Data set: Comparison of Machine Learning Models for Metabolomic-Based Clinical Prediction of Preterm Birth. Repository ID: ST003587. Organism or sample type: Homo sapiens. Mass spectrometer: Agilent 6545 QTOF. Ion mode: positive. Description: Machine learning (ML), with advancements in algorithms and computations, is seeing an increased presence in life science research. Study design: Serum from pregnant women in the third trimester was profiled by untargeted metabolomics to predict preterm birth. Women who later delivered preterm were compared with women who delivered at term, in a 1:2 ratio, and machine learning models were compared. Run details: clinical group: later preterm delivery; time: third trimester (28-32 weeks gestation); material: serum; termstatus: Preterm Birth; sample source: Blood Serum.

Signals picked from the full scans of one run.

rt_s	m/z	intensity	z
111	168.123	9.4e2	-
111	77.513	5.3e2	-
111	95.026	2.8e3	-
111	201.073	2.2e3	-
112	151.096	4.0e3	1
112	303.145	1.0e3	-
112	189.052	1.1e3	-
112	141.049	8.9e2	-
113	299.196	5.7e2	-
113	103.086	9.1e2	-
114	125.068	6.4e2	-
114	255.084	6.2e2	-
115	143.067	3.6e3	-
115	116.016	8.5e2	-
115	187.057	1.7e3	-
115	217.098	9.7e2	-
115	157.047	9.6e2	-
115	259.078	9.5e2	-
116	293.147	1.6e3	-
116	275.109	8.2e2	-
116	210.074	1.3e3	-
117	171.020	1.7e3	-
117	314.120	5.7e2	-
117	147.002	1.4e3	-
117	189.123	7.6e2	-
117	291.167	5.5e2	-
118	223.105	2.0e3	-
118	196.094	1.7e3	-
118	100.075	1.3e3	-
118	269.112	1.2e3	-
118	192.032	1.1e3	-
118	269.185	9.7e2	-
118	151.036	5.6e2	-
119	231.084	2.8e3	-
119	171.052	5.8e2	-
119	219.017	5.6e2	-
119	181.058	2.1e3	-
119	277.059	1.6e3	-
119	359.068	1.5e3	-
119	90.091	1.2e3	-
